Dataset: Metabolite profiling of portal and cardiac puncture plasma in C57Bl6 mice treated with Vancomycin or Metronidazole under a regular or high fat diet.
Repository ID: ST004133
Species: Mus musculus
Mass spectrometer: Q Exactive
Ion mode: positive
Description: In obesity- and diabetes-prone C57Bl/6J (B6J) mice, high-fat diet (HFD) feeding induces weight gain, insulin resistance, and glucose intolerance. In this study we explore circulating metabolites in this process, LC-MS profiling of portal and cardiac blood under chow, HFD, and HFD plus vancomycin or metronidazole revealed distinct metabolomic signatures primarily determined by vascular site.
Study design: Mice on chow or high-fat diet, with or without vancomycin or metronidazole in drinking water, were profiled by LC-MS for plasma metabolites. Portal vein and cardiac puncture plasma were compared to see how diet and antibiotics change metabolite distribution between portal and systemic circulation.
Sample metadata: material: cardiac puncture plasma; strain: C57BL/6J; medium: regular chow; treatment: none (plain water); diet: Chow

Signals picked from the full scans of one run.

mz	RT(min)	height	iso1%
110.019	5.53	1.3e6	-
327.199	5.53	3.0e5	-
790.531	5.55	2.5e6	51
344.225	5.55	2.3e6	-
724.521	5.55	1.8e6	44
734.506	5.55	3.0e5	42
792.546	5.55	2.8e6	45
549.413	5.55	2.5e5	-
782.598	5.56	7.0e5	-
722.506	5.56	3.5e5	51
387.355	5.56	2.6e5	-
139.042	5.56	2.5e5	-
360.336	5.56	1.5e6	23
98.511	5.56	6.6e5	-
783.601	5.57	3.9e5	-
110.019	5.57	1.2e6	-
388.391	5.57	6.0e5	28
428.246	5.58	2.4e5	-
214.084	5.58	2.3e5	-
81.017	5.59	2.6e6	-
754.567	5.59	1.6e6	48
84.945	5.59	3.2e5	-
84.943	5.59	2.0e5	-
750.536	5.59	2.8e6	45
780.580	5.59	7.4e5	47
762.499	5.59	3.7e5	43
341.097	5.59	2.4e5	23
267.153	5.60	7.6e5	13
83.060	5.60	6.8e5	-
79.018	5.60	3.5e5	-
394.321	5.60	2.0e5	-
728.552	5.60	8.2e5	44
726.537	5.61	7.7e5	43
738.500	5.61	6.5e5	48
771.563	5.61	2.5e5	-
736.520	5.61	2.5e5	-
342.370	5.61	3.0e5	29
474.203	5.61	2.0e5	34
215.092	5.62	1.7e6	-
700.521	5.63	8.0e5	42
164.073	5.63	4.8e5	-
276.068	5.63	1.7e6	13
745.491	5.63	3.0e5	46
185.127	5.64	3.8e5	7
758.597	5.65	7.1e5	51
173.091	5.65	1.5e6	7
366.289	5.65	8.0e5	26
155.081	5.65	3.5e5	13
110.019	5.66	1.2e6	-
393.308	5.66	2.3e5	29
730.568	5.67	1.9e6	48
760.612	5.67	2.4e5	50
226.142	5.67	3.2e5	-
348.323	5.67	2.9e5	31
139.962	5.68	2.0e5	-
102.127	5.68	3.9e5	-
714.501	5.68	3.4e5	44
677.241	5.68	3.4e5	38
270.313	5.68	5.6e5	20
702.537	5.69	4.7e5	49
571.425	5.69	2.9e5	66
704.552	5.69	2.7e5	41
184.143	5.69	2.0e5	-
340.355	5.71	2.2e6	23
254.158	5.71	3.4e5	-
496.216	5.72	2.4e5	-
374.339	5.73	5.7e5	28
262.178	5.73	3.6e5	-
361.271	5.74	3.2e5	21
468.438	5.74	7.6e5	35
167.073	5.74	2.0e5	-
130.158	5.75	1.3e6	-
335.092	5.75	2.5e5	7
242.282	5.75	2.0e5	-
159.968	5.75	9.1e5	4
157.060	5.76	6.2e5	7
256.298	5.76	2.9e5	16
747.537	5.76	2.3e5	45
130.158	5.76	1.7e6	-
183.988	5.76	3.2e5	-
231.082	5.76	2.8e5	-
98.511	5.79	4.4e5	-
314.339	5.79	2.4e5	23
440.407	5.80	1.6e6	30
224.010	5.80	3.4e5	-
346.308	5.80	2.4e6	22
112.050	5.80	5.7e5	-
312.324	5.80	5.4e5	22
258.107	5.80	4.6e5	12
516.191	5.80	2.8e5	28
130.158	5.81	2.8e6	-
173.091	5.81	1.8e6	-
134.080	5.81	3.0e5	-
228.267	5.82	2.2e6	16
342.370	5.82	1.2e6	25
155.081	5.82	3.9e5	-
166.071	5.83	9.7e5	-
593.438	5.83	3.0e5	65
259.200	5.83	2.4e5	16
74.096	5.84	2.8e6	-
136.042	5.84	8.6e5	-
340.391	5.84	7.7e5	24
388.251	5.84	1.6e6	19
372.240	5.84	2.9e5	31
358.225	5.85	2.5e5	26
166.071	5.86	2.3e6	6
139.049	5.86	2.7e6	7
272.256	5.86	2.6e5	-
258.277	5.87	6.6e5	20
242.282	5.88	3.8e5	-
74.096	5.88	3.0e6	-
472.272	5.88	6.0e5	-
203.051	5.88	2.4e5	-
312.360	5.89	7.7e5	22
173.077	5.89	2.5e5	-
318.276	5.89	5.0e5	24
244.077	5.89	4.2e5	-
328.318	5.89	2.9e5	22
200.236	5.89	1.7e6	13
186.220	5.89	4.8e5	14
300.287	5.89	3.3e5	20
146.979	5.90	1.5e6	-
314.339	5.90	2.4e5	26
169.075	5.91	3.6e5	13
302.303	5.91	2.3e5	26
430.386	5.91	2.1e5	41
348.323	5.92	9.0e5	24
245.184	5.92	7.5e5	-
146.979	5.93	1.6e6	-
226.142	5.93	3.9e5	15
570.115	5.93	1.8e6	27
200.091	5.94	2.1e5	-
144.981	5.94	2.7e6	6
284.329	5.94	7.4e5	20
323.194	5.94	4.2e5	19
230.246	5.95	1.1e6	16
216.031	5.95	1.1e6	9
615.450	5.95	2.7e5	77
331.036	5.96	4.9e5	11
435.092	5.96	2.8e5	23
433.077	5.96	2.1e5	21
231.169	5.97	1.5e6	14
459.199	5.97	3.0e5	-
278.246	5.97	2.8e5	18
172.205	5.98	3.3e5	12
87.055	5.98	2.5e5	-
339.204	5.99	6.0e5	24
150.054	5.99	2.8e5	13
489.180	5.99	2.2e5	15
156.032	6.00	5.3e5	-
314.303	6.00	3.5e5	20
218.047	6.01	1.5e6	9
488.179	6.01	1.1e6	-
509.157	6.01	6.3e5	20
320.292	6.01	2.5e5	27
630.164	6.03	4.7e5	26
282.046	6.03	2.0e5	-
182.189	6.03	3.4e5	14
463.812	6.04	6.9e5	-
267.076	6.04	3.6e5	-
465.811	6.05	1.8e6	13
186.221	6.05	7.1e5	15
469.807	6.05	6.1e5	15
355.120	6.05	2.2e5	-
353.220	6.05	1.9e6	24
158.026	6.05	9.9e5	11
139.020	6.05	5.5e5	-
193.099	6.05	2.6e5	-
202.215	6.05	9.1e5	14
231.115	6.05	7.0e5	-
410.067	6.05	2.8e5	-
306.240	6.05	2.5e5	-
773.154	6.06	1.6e6	33
96.769	6.06	6.2e5	-
391.071	6.06	5.2e5	-
425.037	6.06	3.5e5	-
487.006	6.06	2.9e5	44
167.014	6.06	2.5e5	-
195.148	6.06	2.5e5	-
171.148	6.06	5.3e5	-
103.053	6.06	3.4e5	-
409.063	6.07	1.1e6	-
131.155	6.07	5.9e5	9
302.212	6.08	1.6e6	18
637.462	6.09	2.9e5	-
420.175	6.09	2.6e5	21
135.101	6.09	2.4e5	-
228.267	6.10	1.3e6	19
202.052	6.10	7.6e5	13
163.132	6.10	6.6e5	11
198.184	6.10	5.1e5	-
295.285	6.10	2.0e5	-
250.078	6.10	1.1e6	12
140.070	6.10	3.3e5	-
102.127	6.11	6.2e5	-
432.277	6.11	1.3e6	21
300.197	6.11	1.2e6	19
430.226	6.11	6.0e5	21
228.096	6.13	1.4e6	9
274.089	6.13	7.6e5	14
